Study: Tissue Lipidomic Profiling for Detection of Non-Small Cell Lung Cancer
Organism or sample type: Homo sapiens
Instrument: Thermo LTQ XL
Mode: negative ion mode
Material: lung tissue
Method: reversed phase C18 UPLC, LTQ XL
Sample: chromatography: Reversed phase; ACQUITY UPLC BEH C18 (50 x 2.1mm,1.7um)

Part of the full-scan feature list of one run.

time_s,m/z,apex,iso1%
563,596.9978,5.9e4,-
563,225.0119,5.7e4,-
563,375.0054,5.7e4,-
565,219.0039,5.5e4,-
565,527.0139,5.2e4,-
567,530.9889,5.8e4,-
567,164.0705,5.4e4,-
567,419.0313,5.3e4,-
567,409.0101,5.3e4,-
568,652.5132,2.2e5,-
568,686.5122,6.8e4,-
568,381.0169,6.2e4,-
568,257.0014,6.0e4,-
568,655.0009,5.2e4,-
568,475.0199,4.8e4,-
572,601.5163,6.2e4,-
572,178.8794,5.4e4,-
572,772.5948,5.2e4,-
573,574.4975,2.3e5,38
573,463.0210,7.0e4,-
573,310.9945,6.7e4,-
573,564.9917,5.2e4,-
575,486.9829,7.2e4,-
575,561.0174,4.6e4,-
575,542.9896,4.1e4,-
576,409.0100,5.5e4,-
576,451.0381,4.7e4,-
578,766.6115,1.3e5,47
578,766.5972,9.2e4,-
578,511.0201,5.4e4,-
578,132.0554,5.2e4,-
580,553.0108,5.7e4,-
580,547.0203,5.4e4,-
580,566.9879,5.2e4,-
580,600.9909,5.2e4,-
580,912.4697,4.8e4,-
581,840.6112,2.7e5,48
581,777.6113,2.1e5,39
581,334.9772,4.7e4,-
581,378.9831,4.6e4,-
581,536.9982,4.4e4,-
583,572.4318,1.8e5,34
583,762.5340,1.1e5,-
583,562.9955,5.8e4,-
583,414.9830,5.5e4,-
583,209.0658,5.5e4,-
583,462.9831,5.4e4,-
583,637.5878,5.0e4,-
583,497.0237,4.5e4,-
583,800.5597,4.4e4,-
585,574.4760,6.5e4,-
585,415.0196,5.5e4,-
585,164.0705,5.4e4,-
585,495.0274,4.4e4,-
586,419.0130,5.6e4,-
588,344.9794,7.1e4,-
588,136.8619,5.3e4,-
590,563.0143,6.0e4,-
590,413.0246,5.2e4,-
590,150.0007,4.8e4,-
591,599.0156,5.7e4,-
591,287.0118,5.5e4,-
591,212.9970,5.5e4,-
591,390.9819,5.3e4,-
591,664.4149,5.2e4,-
591,132.0554,5.2e4,-
591,219.0039,5.0e4,-
591,393.0163,4.1e4,-
595,596.5257,2.4e5,39
595,197.1382,5.8e4,-
595,158.0348,4.9e4,-
595,321.0142,4.7e4,-
595,111.0186,4.1e4,-
596,788.4679,1.9e5,51
596,789.6093,1.0e5,-
596,586.4968,7.6e4,-
596,788.4465,7.1e4,-
596,274.9758,6.0e4,-
596,138.9835,5.6e4,-
596,429.0166,5.4e4,-
596,158.9774,5.0e4,-
598,793.5825,2.7e5,32
598,766.5886,7.0e4,-
598,504.9921,5.6e4,-
598,561.0176,5.1e4,-
598,367.0188,4.8e4,-
601,170.9900,6.6e4,-
601,530.9890,5.4e4,-
601,202.9971,4.9e4,-
601,511.0201,4.8e4,-
603,712.5289,1.5e5,45
603,371.0129,6.7e4,-
605,210.9985,5.0e4,-
605,347.0126,4.4e4,-
606,543.0080,6.8e4,-
606,428.9801,4.0e4,-
608,251.0920,5.2e4,-
608,301.0081,4.8e4,-
610,814.5969,1.9e5,-
610,816.5673,1.6e5,-
